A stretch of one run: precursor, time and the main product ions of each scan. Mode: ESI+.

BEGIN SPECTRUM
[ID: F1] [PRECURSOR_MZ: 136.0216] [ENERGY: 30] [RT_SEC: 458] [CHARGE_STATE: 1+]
109.0113 <3>
136.0217 <100>
END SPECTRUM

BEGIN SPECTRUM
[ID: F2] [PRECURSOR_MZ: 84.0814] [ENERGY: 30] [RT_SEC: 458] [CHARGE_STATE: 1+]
53.0031 <100>
58.0255 <59>
71.9527 <76>
72.0285 <75>
84.0814 <88>
END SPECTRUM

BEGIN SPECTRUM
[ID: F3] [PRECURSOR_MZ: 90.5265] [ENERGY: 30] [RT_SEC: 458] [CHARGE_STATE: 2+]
56.9657 <100>
58.5055 <6>
65.0392 <3>
67.5107 <11>
72.0451 <3>
72.0815 <23>
73.0485 <27>
76.5161 <5>
79.0186 <5>
111.7552 <2>
165.0380 <4>
165.0863 <3>
165.0970 <3>
165.1399 <2>
END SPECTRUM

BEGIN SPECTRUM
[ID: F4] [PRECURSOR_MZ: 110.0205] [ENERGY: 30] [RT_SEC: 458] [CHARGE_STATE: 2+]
71.9410 <7>
72.9379 <6>
74.9983 <10>
77.5010 <11>
77.9995 <21>
86.5063 <42>
87.0047 <100>
87.5063 <5>
96.0099 <4>
98.5126 <4>
112.9672 <33>
113.9641 <71>
130.9776 <3>
131.9744 <19>
END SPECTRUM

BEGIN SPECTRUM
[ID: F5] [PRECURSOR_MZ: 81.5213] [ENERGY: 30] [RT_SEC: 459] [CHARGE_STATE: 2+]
53.0394 <7>
53.7501 <5>
53.9243 <4>
53.9363 <5>
56.9656 <35>
63.0072 <28>
65.9944 <100>
76.5157 <6>
79.0546 <47>
86.7383 <5>
88.2023 <5>
116.4556 <7>
120.0356 <5>
124.5867 <5>
END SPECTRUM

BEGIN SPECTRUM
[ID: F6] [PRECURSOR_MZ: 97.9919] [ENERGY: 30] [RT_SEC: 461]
56.9432 <3>
56.9657 <100>
65.9933 <4>
68.9595 <2>
69.0880 <3>
71.9411 <19>
72.9381 <10>
74.9984 <23>
77.9452 <2>
77.9996 <13>
84.0034 <2>
87.0047 <63>
END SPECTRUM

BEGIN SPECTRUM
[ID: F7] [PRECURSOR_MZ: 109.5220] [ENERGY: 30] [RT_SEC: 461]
65.9931 <4>
67.0551 <3>
71.9410 <8>
72.9380 <5>
74.9984 <15>
77.9995 <22>
84.0037 <3>
86.0072 <5>
87.0047 <100>
96.0100 <5>
END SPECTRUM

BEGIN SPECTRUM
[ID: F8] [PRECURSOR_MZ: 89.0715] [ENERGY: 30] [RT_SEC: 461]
72.0452 <100>
89.0716 <7>
END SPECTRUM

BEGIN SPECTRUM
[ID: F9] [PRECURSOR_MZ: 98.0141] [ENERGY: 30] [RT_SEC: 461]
56.9657 <100>
57.0456 <4>
71.9410 <15>
72.9379 <16>
74.9984 <27>
77.9996 <11>
81.0707 <4>
85.0594 <3>
87.0047 <52>
END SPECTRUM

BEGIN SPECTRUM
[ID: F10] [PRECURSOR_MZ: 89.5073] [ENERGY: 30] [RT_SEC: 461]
72.0452 <100>
72.0815 <4>
73.0485 <4>
END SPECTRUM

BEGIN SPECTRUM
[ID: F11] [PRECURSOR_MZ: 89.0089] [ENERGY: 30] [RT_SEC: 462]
72.0452 <100>
END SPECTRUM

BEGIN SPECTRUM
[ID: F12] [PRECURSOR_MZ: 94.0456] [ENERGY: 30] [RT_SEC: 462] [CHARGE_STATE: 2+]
50.5166 <2>
58.9986 <2>
59.5220 <8>
62.0246 <15>
71.0299 <100>
71.5303 <17>
72.0286 <4>
80.0351 <10>
82.0145 <6>
82.5379 <4>
100.0248 <5>
END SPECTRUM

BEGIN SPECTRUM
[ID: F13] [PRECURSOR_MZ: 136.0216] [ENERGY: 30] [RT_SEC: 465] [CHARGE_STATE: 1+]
109.0110 <2>
136.0217 <100>
END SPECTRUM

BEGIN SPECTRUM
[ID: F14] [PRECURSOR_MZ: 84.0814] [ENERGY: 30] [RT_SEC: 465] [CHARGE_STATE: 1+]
53.0032 <68>
71.9530 <100>
72.0290 <100>
78.0926 <75>
END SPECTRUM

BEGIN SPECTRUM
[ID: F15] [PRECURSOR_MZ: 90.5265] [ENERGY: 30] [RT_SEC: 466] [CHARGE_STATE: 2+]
56.9657 <100>
58.5054 <5>
65.0392 <3>
67.5108 <16>
70.0135 <5>
72.0453 <3>
72.0817 <26>
73.0485 <40>
79.0187 <14>
82.3030 <2>
100.2455 <3>
135.0910 <3>
147.5285 <3>
165.0799 <4>
END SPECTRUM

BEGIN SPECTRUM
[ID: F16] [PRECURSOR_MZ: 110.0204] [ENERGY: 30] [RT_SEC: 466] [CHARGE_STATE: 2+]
71.9411 <7>
72.9378 <5>
74.9984 <15>
77.5011 <12>
77.9994 <21>
86.5063 <54>
87.0047 <100>
87.5062 <6>
96.0100 <4>
98.5126 <5>
112.9672 <39>
113.9641 <72>
130.9776 <4>
131.9745 <21>
END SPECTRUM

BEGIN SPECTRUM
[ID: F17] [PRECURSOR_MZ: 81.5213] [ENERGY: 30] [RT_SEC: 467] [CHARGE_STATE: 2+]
56.9657 <54>
57.9896 <6>
63.0072 <15>
63.5211 <6>
65.9944 <100>
71.0299 <11>
71.9002 <5>
79.0549 <55>
86.2645 <6>
112.2955 <7>
119.5733 <7>
150.9229 <6>
END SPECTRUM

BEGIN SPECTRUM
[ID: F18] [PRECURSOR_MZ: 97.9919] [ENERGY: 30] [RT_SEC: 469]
53.0668 <2>
56.9657 <100>
57.0455 <3>
65.9931 <6>
71.9411 <19>
72.9380 <6>
74.9986 <23>
77.9996 <6>
79.0549 <4>
84.0035 <7>
87.0047 <58>
87.0925 <3>
END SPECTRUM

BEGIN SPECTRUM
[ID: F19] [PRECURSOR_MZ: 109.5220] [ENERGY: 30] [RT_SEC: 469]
65.9930 <3>
67.0549 <3>
71.9410 <9>
72.9380 <4>
74.9984 <17>
77.9995 <20>
84.0036 <4>
86.0073 <5>
87.0046 <100>
96.0101 <4>
98.0141 <3>
END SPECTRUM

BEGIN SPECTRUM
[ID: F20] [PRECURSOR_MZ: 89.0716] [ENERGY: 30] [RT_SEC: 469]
72.0452 <100>
89.0716 <8>
END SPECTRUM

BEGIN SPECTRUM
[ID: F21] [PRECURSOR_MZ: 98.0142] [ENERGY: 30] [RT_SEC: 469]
56.9657 <100>
57.0457 <4>
71.9412 <16>
72.9379 <12>
74.9985 <28>
77.9996 <6>
79.0549 <4>
84.0039 <3>
87.0046 <38>
END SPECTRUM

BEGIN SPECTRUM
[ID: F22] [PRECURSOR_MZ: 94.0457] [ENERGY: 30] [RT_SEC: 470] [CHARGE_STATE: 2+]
50.5166 <2>
58.9986 <2>
59.5220 <8>
62.0246 <11>
71.0299 <100>
71.5304 <15>
72.0287 <4>
80.0351 <9>
82.0145 <6>
82.5379 <5>
100.0249 <4>
END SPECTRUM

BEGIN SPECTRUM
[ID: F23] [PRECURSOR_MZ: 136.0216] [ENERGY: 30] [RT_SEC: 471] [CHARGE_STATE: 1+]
109.0111 <2>
136.0217 <100>
END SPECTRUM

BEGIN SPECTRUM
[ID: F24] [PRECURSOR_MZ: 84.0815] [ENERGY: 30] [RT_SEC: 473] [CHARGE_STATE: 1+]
58.3261 <73>
71.5601 <92>
76.5502 <83>
84.0813 <100>
END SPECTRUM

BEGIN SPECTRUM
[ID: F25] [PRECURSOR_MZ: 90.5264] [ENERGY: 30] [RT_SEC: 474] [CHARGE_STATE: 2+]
56.9657 <100>
58.5055 <12>
60.4802 <2>
65.0396 <2>
67.5106 <10>
70.0135 <2>
72.0816 <19>
73.0486 <26>
76.5158 <5>
79.0187 <11>
92.6196 <5>
148.2605 <2>
165.0871 <4>
END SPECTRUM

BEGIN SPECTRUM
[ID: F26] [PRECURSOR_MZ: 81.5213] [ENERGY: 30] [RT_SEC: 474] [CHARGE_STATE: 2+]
51.1067 <5>
56.9657 <57>
58.7152 <5>
63.0072 <30>
63.4590 <5>
64.0150 <5>
65.1084 <6>
65.9944 <100>
71.0297 <11>
75.9116 <5>
79.0550 <50>
115.7755 <7>
123.0094 <7>
END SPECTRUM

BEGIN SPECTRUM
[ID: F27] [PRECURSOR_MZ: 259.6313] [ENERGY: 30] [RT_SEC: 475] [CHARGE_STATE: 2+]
54.2353 <51>
57.4843 <53>
83.6191 <69>
108.1040 <63>
130.1732 <68>
152.7939 <80>
165.0323 <88>
165.0764 <100>
165.1259 <76>
203.6809 <83>
333.7173 <79>
396.6631 <77>
END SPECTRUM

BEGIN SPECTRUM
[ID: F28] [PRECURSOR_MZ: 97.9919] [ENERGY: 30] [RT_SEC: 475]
56.9657 <100>
57.0458 <5>
65.0592 <3>
71.9410 <7>
72.9382 <4>
74.9982 <20>
77.9996 <11>
79.0545 <3>
86.0070 <3>
87.0046 <31>
END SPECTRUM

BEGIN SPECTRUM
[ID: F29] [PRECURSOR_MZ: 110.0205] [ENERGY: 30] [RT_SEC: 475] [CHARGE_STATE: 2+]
71.9410 <9>
72.9379 <5>
74.9984 <15>
77.5011 <17>
77.9994 <20>
86.5063 <59>
87.0047 <100>
87.5058 <5>
88.0050 <4>
96.0102 <5>
112.9672 <50>
113.9641 <66>
130.9780 <6>
131.9744 <18>
END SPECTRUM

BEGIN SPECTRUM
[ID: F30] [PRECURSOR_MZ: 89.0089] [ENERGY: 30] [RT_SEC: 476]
72.0452 <100>
END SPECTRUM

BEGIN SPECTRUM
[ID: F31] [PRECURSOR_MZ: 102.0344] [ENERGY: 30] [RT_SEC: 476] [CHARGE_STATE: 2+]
56.9657 <100>
58.0660 <12>
58.5055 <11>
67.5108 <16>
70.0134 <17>
72.0815 <6>
74.0607 <7>
74.0972 <40>
76.5160 <3>
79.0186 <43>
88.0238 <10>
END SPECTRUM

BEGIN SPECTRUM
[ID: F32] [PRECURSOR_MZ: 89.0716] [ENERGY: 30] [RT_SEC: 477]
72.0452 <100>
89.0716 <8>
END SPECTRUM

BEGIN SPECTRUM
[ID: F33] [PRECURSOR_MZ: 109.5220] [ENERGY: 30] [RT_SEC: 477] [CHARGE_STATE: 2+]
65.9931 <5>
67.0550 <4>
71.9410 <13>
72.9379 <6>
74.9983 <23>
77.5011 <24>
77.9995 <21>
86.0073 <5>
86.5063 <91>
87.0046 <100>
112.9672 <69>
113.9641 <72>
130.9776 <8>
131.9745 <17>
END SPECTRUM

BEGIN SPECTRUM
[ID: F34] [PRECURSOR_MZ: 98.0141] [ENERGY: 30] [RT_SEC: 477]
53.0224 <3>
56.9657 <100>
58.9830 <3>
65.9931 <5>
71.9411 <17>
72.9380 <7>
74.9984 <22>
77.9996 <7>
81.0706 <5>
87.0047 <39>
END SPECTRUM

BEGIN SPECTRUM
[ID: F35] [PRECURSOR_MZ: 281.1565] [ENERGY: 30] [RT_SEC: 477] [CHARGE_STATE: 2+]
56.9656 <17>
84.9605 <100>
86.0971 <29>
112.9911 <18>
129.5244 <76>
138.5296 <55>
149.0234 <81>
150.0269 <86>
165.0796 <28>
184.0732 <22>
216.9505 <25>
234.9622 <17>
240.0993 <23>
341.3179 <17>
END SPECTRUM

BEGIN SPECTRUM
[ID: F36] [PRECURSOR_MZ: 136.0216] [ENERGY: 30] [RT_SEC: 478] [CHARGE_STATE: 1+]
109.0112 <2>
136.0216 <100>
END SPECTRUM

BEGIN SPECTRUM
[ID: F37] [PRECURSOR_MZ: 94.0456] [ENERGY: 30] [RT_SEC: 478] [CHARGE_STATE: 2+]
58.9987 <2>
59.5220 <7>
62.0247 <13>
71.0299 <100>
71.5304 <16>
72.0286 <4>
80.0352 <10>
80.5359 <2>
82.0144 <5>
82.5379 <4>
100.0250 <5>
END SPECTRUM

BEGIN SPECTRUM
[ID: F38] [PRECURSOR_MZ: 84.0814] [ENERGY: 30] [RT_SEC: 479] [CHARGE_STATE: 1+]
53.0030 <56>
55.9434 <49>
71.9532 <100>
84.0816 <70>
END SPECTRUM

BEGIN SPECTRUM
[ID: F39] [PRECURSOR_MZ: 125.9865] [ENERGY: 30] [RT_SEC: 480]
71.9527 <5>
84.9604 <100>
END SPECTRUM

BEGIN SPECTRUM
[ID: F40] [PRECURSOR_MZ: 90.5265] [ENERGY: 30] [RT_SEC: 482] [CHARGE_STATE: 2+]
56.9657 <100>
65.0393 <4>
67.5107 <22>
72.0452 <4>
72.0816 <28>
73.0484 <29>
79.0184 <13>
88.0238 <4>
116.1221 <3>
134.5730 <3>
136.0035 <3>
152.9500 <3>
165.0250 <4>
165.0793 <7>
END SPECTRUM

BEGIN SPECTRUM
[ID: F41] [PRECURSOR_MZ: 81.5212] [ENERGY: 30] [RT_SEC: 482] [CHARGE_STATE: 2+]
53.0394 <12>
56.6890 <6>
56.9656 <41>
63.0073 <29>
65.9944 <100>
67.9045 <6>
79.0550 <53>
85.8116 <8>
117.9377 <8>
END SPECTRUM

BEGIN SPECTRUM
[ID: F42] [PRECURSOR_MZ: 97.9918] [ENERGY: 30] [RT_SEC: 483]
56.9657 <100>
57.0454 <4>
65.9928 <4>
71.9410 <20>
72.9385 <3>
74.9985 <31>
77.9990 <4>
87.0048 <26>
END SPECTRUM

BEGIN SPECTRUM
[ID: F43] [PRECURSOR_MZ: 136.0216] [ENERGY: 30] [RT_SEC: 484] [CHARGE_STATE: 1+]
109.0110 <2>
136.0217 <100>
END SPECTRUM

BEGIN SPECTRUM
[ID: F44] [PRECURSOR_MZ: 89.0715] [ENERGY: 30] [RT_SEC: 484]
72.0452 <100>
89.0716 <8>
END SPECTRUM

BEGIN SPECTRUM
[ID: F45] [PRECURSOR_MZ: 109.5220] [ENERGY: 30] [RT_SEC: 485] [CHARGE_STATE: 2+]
65.9931 <8>
67.0550 <5>
71.9410 <14>
74.9983 <25>
77.5011 <29>
77.9994 <20>
86.5062 <100>
87.0046 <88>
96.0099 <4>
98.0142 <4>
112.9671 <78>
113.9640 <52>
130.9772 <6>
131.9743 <15>
END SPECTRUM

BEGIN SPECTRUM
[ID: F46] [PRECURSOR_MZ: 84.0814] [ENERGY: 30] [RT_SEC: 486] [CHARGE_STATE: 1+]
53.0072 <90>
73.4756 <87>
84.0815 <100>
END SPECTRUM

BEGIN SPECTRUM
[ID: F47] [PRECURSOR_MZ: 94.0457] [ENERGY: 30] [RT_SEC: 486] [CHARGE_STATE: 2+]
50.5168 <3>
59.5221 <7>
62.0247 <13>
71.0299 <100>
71.5304 <14>
72.0288 <4>
80.0352 <10>
82.0145 <5>
82.5378 <4>
100.0250 <4>
END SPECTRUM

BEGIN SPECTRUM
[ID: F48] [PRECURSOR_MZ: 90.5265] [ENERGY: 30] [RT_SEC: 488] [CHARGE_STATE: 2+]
56.9657 <100>
62.5157 <3>
67.5107 <8>
69.8556 <3>
70.0135 <3>
72.0816 <42>
73.0485 <31>
76.5157 <4>
79.0187 <12>
94.5860 <3>
105.2582 <3>
145.7234 <3>
165.0115 <4>
165.0646 <4>
END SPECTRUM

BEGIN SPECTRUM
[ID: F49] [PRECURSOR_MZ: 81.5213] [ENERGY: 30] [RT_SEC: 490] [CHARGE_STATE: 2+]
56.9655 <25>
63.0073 <27>
65.9943 <100>
71.0302 <6>
72.6212 <5>
79.0550 <36>
83.6084 <7>
105.0803 <6>
158.9419 <7>
END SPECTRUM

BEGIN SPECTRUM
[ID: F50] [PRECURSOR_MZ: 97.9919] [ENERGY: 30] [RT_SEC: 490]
56.9657 <100>
57.0456 <4>
63.0176 <3>
65.9930 <6>
71.9410 <9>
72.9379 <4>
74.9984 <18>
87.0047 <8>
END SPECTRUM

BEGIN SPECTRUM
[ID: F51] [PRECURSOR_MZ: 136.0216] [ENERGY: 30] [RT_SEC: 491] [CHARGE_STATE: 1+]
109.0112 <2>
136.0217 <100>
END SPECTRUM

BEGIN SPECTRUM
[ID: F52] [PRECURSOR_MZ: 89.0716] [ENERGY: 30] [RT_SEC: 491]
72.0452 <100>
89.0717 <7>
END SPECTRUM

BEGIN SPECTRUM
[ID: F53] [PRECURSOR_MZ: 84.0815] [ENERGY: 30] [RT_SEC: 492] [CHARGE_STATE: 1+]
71.9527 <100>
END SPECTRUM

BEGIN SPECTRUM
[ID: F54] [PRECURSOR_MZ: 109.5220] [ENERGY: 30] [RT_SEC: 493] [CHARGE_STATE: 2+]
65.9932 <6>
67.0551 <5>
71.9410 <15>
72.9380 <4>
74.9984 <27>
77.5011 <28>
77.9994 <14>
84.0037 <4>
86.5063 <100>
87.0046 <63>
112.9672 <77>
113.9640 <45>
130.9773 <7>
131.9746 <13>
END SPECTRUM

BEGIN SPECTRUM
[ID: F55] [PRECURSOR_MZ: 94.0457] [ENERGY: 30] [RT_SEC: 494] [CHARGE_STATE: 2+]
59.5220 <9>
62.0247 <11>
71.0299 <100>
71.5304 <15>
72.0287 <5>
80.0352 <11>
82.0146 <7>
82.5378 <5>
100.0249 <5>
END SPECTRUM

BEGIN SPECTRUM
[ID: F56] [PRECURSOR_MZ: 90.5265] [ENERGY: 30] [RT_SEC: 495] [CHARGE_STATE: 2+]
56.9657 <100>
58.5055 <5>
65.0394 <5>
67.5107 <7>
72.0452 <3>
72.0815 <32>
73.0423 <5>
73.0484 <39>
75.0541 <3>
76.5161 <8>
79.0189 <6>
94.8220 <3>
162.6734 <3>
165.0687 <4>
END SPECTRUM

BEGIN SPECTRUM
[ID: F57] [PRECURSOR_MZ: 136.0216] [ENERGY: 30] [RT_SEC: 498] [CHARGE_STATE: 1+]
109.0108 <1>
136.0217 <100>
END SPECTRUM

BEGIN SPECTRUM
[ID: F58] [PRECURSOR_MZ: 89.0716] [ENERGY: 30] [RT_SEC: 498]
72.0452 <100>
89.0716 <7>
END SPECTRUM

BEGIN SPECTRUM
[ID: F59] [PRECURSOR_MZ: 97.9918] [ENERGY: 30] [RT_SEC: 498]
56.9657 <100>
57.0456 <10>
65.0766 <3>
65.9204 <3>
71.9409 <7>
73.9303 <4>
74.9947 <4>
74.9983 <31>
87.0046 <10>
96.0668 <4>
END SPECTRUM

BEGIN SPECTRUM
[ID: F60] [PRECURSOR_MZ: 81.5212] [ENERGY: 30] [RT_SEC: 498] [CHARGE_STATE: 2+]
56.9657 <12>
63.0073 <26>
64.0148 <7>
65.9944 <100>
68.8382 <5>
79.0550 <36>
102.5321 <6>
107.7542 <6>
110.8074 <6>
119.3057 <6>
122.9155 <6>
129.9872 <6>
145.6760 <7>
151.5320 <6>
END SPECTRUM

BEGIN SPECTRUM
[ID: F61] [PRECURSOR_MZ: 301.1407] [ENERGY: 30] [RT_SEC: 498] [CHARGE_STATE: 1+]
84.9611 <61>
165.0021 <72>
165.0546 <87>
165.0995 <56>
301.1444 <100>
END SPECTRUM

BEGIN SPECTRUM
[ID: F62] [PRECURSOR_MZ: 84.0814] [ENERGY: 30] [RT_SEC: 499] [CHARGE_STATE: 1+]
50.6350 <54>
52.6137 <57>
53.0030 <62>
56.1187 <56>
72.9883 <56>
73.3868 <55>
84.0814 <100>
END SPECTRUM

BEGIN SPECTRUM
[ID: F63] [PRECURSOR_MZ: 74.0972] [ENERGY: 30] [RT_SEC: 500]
51.9132 <1>
74.0972 <100>
END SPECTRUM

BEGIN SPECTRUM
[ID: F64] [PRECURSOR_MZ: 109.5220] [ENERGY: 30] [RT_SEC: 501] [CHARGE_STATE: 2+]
65.9932 <7>
67.0551 <6>
71.9411 <11>
74.9984 <25>
77.5011 <23>
77.9994 <11>
86.5063 <100>
87.0046 <49>
95.5115 <4>
98.0144 <6>
112.9672 <85>
113.9641 <32>
130.9776 <8>
131.9746 <8>
END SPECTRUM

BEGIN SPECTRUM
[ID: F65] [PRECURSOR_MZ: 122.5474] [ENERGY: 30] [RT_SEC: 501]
56.9657 <40>
61.0081 <5>
70.0134 <31>
79.0186 <100>
88.0238 <32>
100.0249 <3>
END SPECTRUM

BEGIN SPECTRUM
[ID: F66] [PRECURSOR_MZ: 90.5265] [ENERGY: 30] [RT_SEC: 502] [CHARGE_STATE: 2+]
56.9657 <100>
58.5055 <7>
59.4071 <3>
60.4319 <3>
65.0396 <5>
67.5109 <4>
72.0815 <34>
73.0485 <34>
79.0187 <8>
88.9595 <3>
107.8836 <3>
125.6113 <3>
165.0582 <6>
165.1076 <3>
END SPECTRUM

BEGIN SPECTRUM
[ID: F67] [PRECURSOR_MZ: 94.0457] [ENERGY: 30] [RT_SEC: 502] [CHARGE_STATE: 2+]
50.5166 <2>
59.5219 <9>
62.0247 <12>
71.0299 <100>
71.5303 <15>
72.0286 <3>
80.0351 <12>
80.5354 <3>
82.0144 <7>
82.5378 <6>
100.0250 <5>
END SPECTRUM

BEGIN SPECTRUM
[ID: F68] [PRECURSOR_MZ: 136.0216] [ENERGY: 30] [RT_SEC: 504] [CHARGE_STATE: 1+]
109.0110 <2>
136.0217 <100>
END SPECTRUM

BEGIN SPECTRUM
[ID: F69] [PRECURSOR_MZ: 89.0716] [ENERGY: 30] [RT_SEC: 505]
72.0452 <100>
89.0716 <7>
END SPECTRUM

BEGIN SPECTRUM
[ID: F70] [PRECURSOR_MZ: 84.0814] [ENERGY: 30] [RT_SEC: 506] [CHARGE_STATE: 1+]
66.1082 <41>
67.1248 <42>
72.0286 <100>
84.0814 <58>
END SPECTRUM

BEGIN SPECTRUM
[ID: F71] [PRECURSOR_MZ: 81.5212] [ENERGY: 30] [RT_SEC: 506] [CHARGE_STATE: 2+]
53.0396 <8>
53.1953 <7>
55.0770 <7>
56.9656 <17>
63.0073 <33>
65.9944 <100>
66.2322 <7>
71.0298 <11>
76.0623 <7>
79.0550 <52>
87.1195 <8>
97.1030 <9>
116.8312 <8>
141.1462 <9>
END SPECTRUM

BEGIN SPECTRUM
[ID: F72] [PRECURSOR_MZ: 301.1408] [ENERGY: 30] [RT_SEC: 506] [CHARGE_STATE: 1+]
62.0124 <43>
84.9604 <100>
165.0011 <54>
165.0475 <74>
165.0591 <74>
274.0687 <56>
301.1395 <66>
END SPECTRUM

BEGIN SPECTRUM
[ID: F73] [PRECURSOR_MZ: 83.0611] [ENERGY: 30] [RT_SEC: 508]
55.0551 <100>
55.9566 <13>
55.9594 <14>
62.0243 <15>
71.0299 <84>
72.0286 <16>
83.0612 <35>
END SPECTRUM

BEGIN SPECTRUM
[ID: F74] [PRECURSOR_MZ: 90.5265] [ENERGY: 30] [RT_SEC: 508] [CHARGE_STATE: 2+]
56.9657 <100>
58.5056 <4>
64.5826 <4>
67.5107 <6>
72.0452 <6>
72.0816 <35>
73.0485 <55>
79.0187 <10>
79.4814 <4>
88.0238 <5>
102.7557 <5>
109.6107 <4>
113.2759 <5>
165.0593 <10>
END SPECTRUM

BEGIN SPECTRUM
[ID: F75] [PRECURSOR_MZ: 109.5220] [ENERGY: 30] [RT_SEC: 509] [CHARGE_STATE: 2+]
65.9932 <4>
67.0550 <5>
71.9410 <15>
74.9984 <27>
77.5010 <25>
77.9994 <5>
86.5063 <100>
87.0046 <36>
95.5116 <7>
98.0141 <5>
112.9672 <80>
113.9641 <22>
130.9775 <8>
131.9747 <5>
END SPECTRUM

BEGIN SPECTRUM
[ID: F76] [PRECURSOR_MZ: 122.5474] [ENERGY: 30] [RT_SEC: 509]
56.9657 <39>
61.0081 <5>
70.0134 <35>
79.0186 <100>
88.0238 <32>
100.0247 <3>
107.0733 <2>
END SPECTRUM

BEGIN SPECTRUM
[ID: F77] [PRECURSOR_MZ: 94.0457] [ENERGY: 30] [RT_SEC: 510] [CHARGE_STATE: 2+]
59.5219 <7>
62.0247 <12>
71.0299 <100>
71.5305 <15>
72.0285 <5>
80.0350 <8>
82.0146 <6>
82.5379 <5>
100.0248 <5>
END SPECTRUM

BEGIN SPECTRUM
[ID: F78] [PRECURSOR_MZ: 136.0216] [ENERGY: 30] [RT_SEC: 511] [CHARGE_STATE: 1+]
109.0110 <2>
136.0217 <100>
END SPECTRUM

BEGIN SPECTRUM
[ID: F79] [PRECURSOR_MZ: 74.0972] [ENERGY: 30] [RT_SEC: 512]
52.0378 <1>
74.0972 <100>
END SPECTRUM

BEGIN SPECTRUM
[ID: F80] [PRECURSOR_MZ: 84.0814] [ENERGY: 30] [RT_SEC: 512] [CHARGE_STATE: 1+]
54.6613 <82>
70.4517 <100>
73.3100 <98>
END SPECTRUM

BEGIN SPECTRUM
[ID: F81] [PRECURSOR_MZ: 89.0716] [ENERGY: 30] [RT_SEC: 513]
72.0452 <100>
89.0715 <7>
END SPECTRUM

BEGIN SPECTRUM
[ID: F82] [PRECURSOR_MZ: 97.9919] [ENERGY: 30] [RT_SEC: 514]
56.9657 <100>
57.0456 <11>
62.8955 <5>
71.9411 <9>
74.9984 <37>
END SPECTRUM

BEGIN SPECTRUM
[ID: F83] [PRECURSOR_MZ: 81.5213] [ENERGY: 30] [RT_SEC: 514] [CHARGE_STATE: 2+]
53.2646 <5>
56.9657 <14>
63.0073 <32>
65.2191 <5>
65.9944 <100>
70.7409 <5>
71.9958 <6>
72.9424 <6>
79.0552 <37>
92.6179 <13>
103.1388 <7>
119.0332 <7>
129.3119 <9>
END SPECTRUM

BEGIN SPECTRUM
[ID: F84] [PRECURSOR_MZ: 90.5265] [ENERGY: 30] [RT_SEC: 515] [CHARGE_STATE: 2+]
56.9657 <25>
65.0394 <100>
72.0816 <13>
73.0485 <13>
END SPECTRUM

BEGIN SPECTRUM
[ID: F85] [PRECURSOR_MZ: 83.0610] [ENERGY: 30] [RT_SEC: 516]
55.0551 <79>
56.9624 <15>
57.0661 <14>
71.0300 <100>
83.0611 <83>
END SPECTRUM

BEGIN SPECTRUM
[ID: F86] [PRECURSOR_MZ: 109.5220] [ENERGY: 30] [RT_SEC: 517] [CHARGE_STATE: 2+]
65.9931 <5>
67.0550 <6>
71.9410 <11>
74.9983 <31>
77.5011 <20>
84.0035 <3>
86.5062 <100>
87.0044 <25>
95.5113 <3>
112.9671 <86>
113.9641 <15>
130.9778 <8>
131.9741 <3>
165.0376 <2>
END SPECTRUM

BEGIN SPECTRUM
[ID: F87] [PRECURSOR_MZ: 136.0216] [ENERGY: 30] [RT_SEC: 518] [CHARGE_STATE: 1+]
109.0109 <2>
136.0217 <100>
END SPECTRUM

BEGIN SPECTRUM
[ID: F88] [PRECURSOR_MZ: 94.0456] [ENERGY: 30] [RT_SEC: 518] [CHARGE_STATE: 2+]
53.0394 <4>
59.5221 <10>
62.0246 <14>
71.0299 <100>
71.5305 <16>
72.0286 <5>
80.0351 <9>
82.0145 <7>
82.5378 <6>
100.0251 <4>
165.0475 <2>
END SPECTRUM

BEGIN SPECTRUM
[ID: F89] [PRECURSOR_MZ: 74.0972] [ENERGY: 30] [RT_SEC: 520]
50.0496 <1>
74.0972 <100>
END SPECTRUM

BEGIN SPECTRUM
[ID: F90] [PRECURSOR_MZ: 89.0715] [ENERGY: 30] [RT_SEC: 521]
72.0452 <100>
89.0716 <7>
END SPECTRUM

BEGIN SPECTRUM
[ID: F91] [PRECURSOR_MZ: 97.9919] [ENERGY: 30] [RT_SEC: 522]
56.9657 <100>
57.0455 <16>
71.9410 <9>
74.9984 <8>
END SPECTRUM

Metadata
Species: Homo sapiens
Instrument: Thermo Q Exactive Orbitrap
Method: positive mode, reversed phase
Time: 24 h
Material: cultured cells
Strain: T24 bladder cancer cell line
This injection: chromatography: Reversed phase; Acquity UPLC HSS T3 (150 x 2.1mm,1.8um); sample source: T24 cells
Dataset: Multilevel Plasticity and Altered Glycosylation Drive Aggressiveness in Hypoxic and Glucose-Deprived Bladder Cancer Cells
